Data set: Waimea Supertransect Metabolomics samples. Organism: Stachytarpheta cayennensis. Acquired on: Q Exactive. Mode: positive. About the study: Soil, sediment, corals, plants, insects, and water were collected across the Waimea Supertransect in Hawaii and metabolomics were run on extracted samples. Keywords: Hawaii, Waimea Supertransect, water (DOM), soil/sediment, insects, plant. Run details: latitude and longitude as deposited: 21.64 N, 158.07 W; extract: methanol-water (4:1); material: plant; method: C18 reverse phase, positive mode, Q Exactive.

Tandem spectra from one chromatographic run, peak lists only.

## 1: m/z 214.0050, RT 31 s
162.994 <11>;
172.978 <27>;
190.989 <100>;
214.005 <5>

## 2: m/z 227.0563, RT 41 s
142.973 <5>;
143.005 <6>;
161.016 <100>;
163.013 <5>;
179.026 <57>;
227.056 <25>

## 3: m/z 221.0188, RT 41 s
80.948 <8>;
136.968 <7>;
139.955 <6>;
142.973 <7>;
154.978 <100>;
161.016 <95>;
172.989 <42>;
179.026 <49>;
185.071 <31>;
221.019 <41>

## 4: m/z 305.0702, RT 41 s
82.945 <4>;
143.005 <5>;
154.978 <39>;
161.015 <63>;
172.989 <15>;
179.026 <38>;
221.019 <100>;
227.056 <53>;
239.029 <47>;
245.067 <26>

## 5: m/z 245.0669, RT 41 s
80.949 <16>;
161.015 <100>;
163.013 <7>;
179.026 <41>;
184.077 <8>;
186.074 <7>;
198.927 <10>;
221.943 <10>;
227.057 <75>;
245.067 <30>

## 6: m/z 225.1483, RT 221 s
97.065 <40>;
99.044 <100>;
107.086 <47>;
109.065 <38>;
121.101 <30>;
165.128 <33>;
167.107 <43>;
183.138 <74>;
207.138 <29>;
225.147 <65>

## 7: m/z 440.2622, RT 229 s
337.198 <19>;
353.193 <100>;
381.188 <15>;
440.262 <25>

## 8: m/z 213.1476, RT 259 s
109.102 <28>;
111.081 <16>;
119.086 <19>;
121.101 <52>;
135.117 <14>;
137.096 <100>;
149.133 <39>;
177.127 <40>;
195.138 <47>;
213.146 <64>

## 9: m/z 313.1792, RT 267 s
119.086 <15>;
183.117 <16>;
185.133 <19>;
211.112 <14>;
239.180 <14>;
249.164 <15>;
267.174 <37>;
277.158 <18>;
295.169 <67>;
313.178 <100>

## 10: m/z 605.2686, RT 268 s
185.042 <4>;
229.951 <4>;
331.103 <8>;
457.204 <47>;
471.217 <7>;
551.282 <7>;
567.268 <5>;
569.293 <100>;
605.269 <74>

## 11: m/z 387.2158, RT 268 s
355.149 <4>;
355.188 <100>;
387.217 <35>

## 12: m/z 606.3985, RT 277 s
503.334 <20>;
519.329 <100>;
529.312 <13>;
547.326 <18>;
606.397 <29>

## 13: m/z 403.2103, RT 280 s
114.090 <5>;
119.049 <24>;
309.145 <4>;
313.139 <5>;
339.156 <88>;
353.173 <10>;
371.183 <100>;
403.207 <51>

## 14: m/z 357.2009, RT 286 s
90.977 <18>;
91.058 <5>;
203.094 <13>;
204.097 <17>;
220.934 <17>;
288.922 <7>;
313.215 <4>;
339.156 <3>;
339.192 <15>;
357.206 <100>

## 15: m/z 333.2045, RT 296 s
81.070 <8>;
93.070 <9>;
95.086 <10>;
105.070 <6>;
107.086 <9>;
109.101 <7>;
119.086 <6>;
297.184 <8>;
315.195 <16>;
333.204 <100>

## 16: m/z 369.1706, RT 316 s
123.042 <11>;
197.057 <21>;
221.115 <15>;
226.060 <13>;
269.079 <12>;
308.668 <6>;
308.699 <6>;
311.088 <6>;
333.204 <80>;
369.169 <100>

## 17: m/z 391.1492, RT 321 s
149.023 <100>;
167.034 <7>;
237.122 <33>;
263.139 <9>;
329.149 <6>;
347.159 <13>;
373.139 <10>;
391.149 <41>

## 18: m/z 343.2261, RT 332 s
93.070 <31>;
95.050 <28>;
95.086 <27>;
105.070 <28>;
107.086 <20>;
119.086 <14>;
145.101 <43>;
151.075 <21>;
163.112 <24>;
343.224 <100>

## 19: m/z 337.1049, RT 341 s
95.086 <5>;
117.071 <4>;
202.166 <4>;
258.831 <5>;
301.219 <6>;
337.105 <100>

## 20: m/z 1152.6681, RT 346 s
104.108 <9>;
260.162 <12>;
314.146 <7>;
331.236 <10>;
413.217 <7>;
483.260 <10>;
507.259 <8>;
525.266 <13>;
650.390 <100>;
1152.666 <33>

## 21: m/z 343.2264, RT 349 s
93.070 <25>;
95.050 <24>;
95.086 <22>;
105.070 <23>;
107.086 <25>;
119.086 <16>;
145.101 <52>;
151.075 <26>;
163.112 <23>;
343.225 <100>

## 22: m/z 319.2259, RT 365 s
81.070 <97>;
91.055 <60>;
93.070 <87>;
95.086 <69>;
105.070 <80>;
107.086 <91>;
109.101 <71>;
119.086 <91>;
145.101 <100>;
319.224 <57>

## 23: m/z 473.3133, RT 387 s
93.070 <9>;
121.065 <5>;
129.047 <5>;
157.041 <10>;
177.127 <4>;
212.120 <74>;
213.104 <43>;
230.131 <11>;
368.235 <100>

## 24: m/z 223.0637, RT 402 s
96.973 <27>;
112.967 <59>;
140.962 <69>;
158.973 <53>;
159.101 <29>;
214.953 <31>;
223.064 <100>

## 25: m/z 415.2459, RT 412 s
119.086 <18>;
323.196 <6>;
383.219 <100>;
415.245 <88>

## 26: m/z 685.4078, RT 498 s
114.919 <3>;
227.957 <4>;
308.845 <5>;
339.194 <6>;
351.195 <5>;
653.382 <54>;
667.394 <13>;
685.408 <100>

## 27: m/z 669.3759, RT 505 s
164.137 <5>;
283.130 <5>;
308.861 <6>;
323.162 <100>;
337.178 <6>;
633.135 <4>;
637.350 <40>;
669.377 <15>

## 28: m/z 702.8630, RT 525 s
90.977 <42>;
158.964 <51>;
226.951 <100>;
362.927 <20>

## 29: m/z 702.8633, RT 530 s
90.977 <41>;
158.964 <49>;
226.951 <100>;
294.939 <4>;
362.927 <14>;
430.916 <4>

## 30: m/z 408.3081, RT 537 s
81.019 <80>;
94.027 <39>;
136.074 <14>;
150.089 <21>;
164.105 <17>;
178.120 <23>;
206.151 <17>;
221.175 <19>;
250.178 <100>;
266.173 <26>

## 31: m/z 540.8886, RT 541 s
91.058 <12>;
200.952 <100>;
223.063 <8>;
224.064 <6>;
225.043 <7>;
336.927 <15>;
401.985 <8>;
418.995 <9>;
419.995 <28>;
490.055 <10>

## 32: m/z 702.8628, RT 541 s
90.977 <43>;
158.964 <50>;
226.951 <100>;
294.940 <5>;
362.926 <21>;
430.913 <5>

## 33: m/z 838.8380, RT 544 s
90.977 <29>;
158.964 <43>;
226.951 <100>;
294.940 <4>;
362.926 <24>;
430.914 <15>

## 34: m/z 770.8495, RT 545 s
90.977 <35>;
158.964 <46>;
226.951 <100>;
362.926 <18>;
430.913 <8>

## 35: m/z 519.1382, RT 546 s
91.058 <15>;
149.045 <23>;
167.055 <29>;
225.043 <8>;
281.050 <21>;
283.031 <12>;
299.061 <100>;
344.977 <20>;
359.028 <11>;
415.037 <11>

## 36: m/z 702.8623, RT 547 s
90.977 <36>;
158.964 <49>;
226.951 <100>;
294.940 <5>;
362.926 <19>

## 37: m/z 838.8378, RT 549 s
90.977 <25>;
158.964 <43>;
226.951 <100>;
362.926 <25>;
430.913 <16>

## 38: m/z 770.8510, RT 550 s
90.977 <40>;
158.964 <50>;
226.951 <100>;
362.926 <19>;
430.911 <10>

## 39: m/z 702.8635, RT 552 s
90.977 <39>;
158.964 <49>;
226.952 <100>;
362.926 <19>;
430.914 <4>

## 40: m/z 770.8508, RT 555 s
90.977 <36>;
158.964 <45>;
226.951 <100>;
294.941 <5>;
362.925 <19>;
430.915 <10>

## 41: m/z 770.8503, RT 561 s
90.977 <34>;
158.964 <44>;
226.951 <100>;
362.926 <20>;
430.914 <8>

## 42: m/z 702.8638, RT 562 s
90.977 <38>;
158.964 <50>;
226.951 <100>;
362.926 <18>;
430.910 <4>

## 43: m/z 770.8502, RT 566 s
90.977 <36>;
158.964 <47>;
226.951 <100>;
362.926 <17>;
430.912 <9>

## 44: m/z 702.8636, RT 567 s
90.977 <41>;
158.964 <45>;
226.951 <100>;
294.937 <5>;
362.926 <18>;
430.914 <5>

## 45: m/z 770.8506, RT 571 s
90.977 <35>;
158.964 <43>;
226.951 <100>;
362.926 <23>;
430.913 <10>

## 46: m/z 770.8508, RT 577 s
90.977 <35>;
158.964 <48>;
226.951 <100>;
362.926 <18>;
430.914 <10>

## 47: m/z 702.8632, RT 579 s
90.977 <37>;
158.964 <55>;
226.951 <100>;
294.939 <5>;
362.926 <20>;
430.914 <4>

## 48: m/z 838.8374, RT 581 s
90.977 <31>;
158.964 <45>;
226.951 <100>;
362.926 <21>;
430.913 <19>

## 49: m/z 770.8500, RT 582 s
90.977 <34>;
158.964 <47>;
226.951 <100>;
294.938 <5>;
362.926 <19>;
430.913 <8>

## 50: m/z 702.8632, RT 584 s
90.977 <40>;
158.964 <49>;
226.951 <100>;
362.926 <18>;
430.914 <6>

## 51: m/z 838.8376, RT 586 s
90.977 <31>;
158.964 <44>;
226.951 <100>;
294.940 <5>;
362.926 <24>;
430.914 <16>

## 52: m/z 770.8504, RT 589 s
90.977 <30>;
158.964 <44>;
226.951 <100>;
294.939 <5>;
362.926 <18>;
430.914 <9>

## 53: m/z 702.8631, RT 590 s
90.977 <39>;
158.964 <51>;
226.951 <100>;
294.939 <4>;
362.926 <18>;
430.913 <4>

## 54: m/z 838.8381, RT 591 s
90.977 <31>;
158.964 <46>;
226.951 <100>;
294.938 <5>;
362.926 <24>;
430.914 <16>

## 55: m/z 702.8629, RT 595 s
90.977 <36>;
158.964 <48>;
226.951 <100>;
294.938 <4>;
362.926 <16>

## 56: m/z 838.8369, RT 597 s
90.977 <30>;
158.964 <41>;
226.951 <100>;
294.939 <4>;
362.926 <21>;
430.914 <17>

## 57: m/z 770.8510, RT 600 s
90.977 <34>;
158.964 <47>;
226.951 <100>;
362.926 <21>;
430.913 <9>

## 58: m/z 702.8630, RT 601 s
90.977 <37>;
158.964 <49>;
226.951 <100>;
294.940 <5>;
362.926 <19>;
430.913 <4>

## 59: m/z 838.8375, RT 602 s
90.977 <30>;
158.964 <43>;
226.951 <100>;
294.938 <4>;
362.926 <22>;
430.913 <18>

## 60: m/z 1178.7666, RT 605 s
90.977 <19>;
158.964 <36>;
192.844 <5>;
200.945 <5>;
226.951 <100>;
294.939 <6>;
339.377 <5>;
362.927 <21>;
430.912 <16>;
566.893 <6>
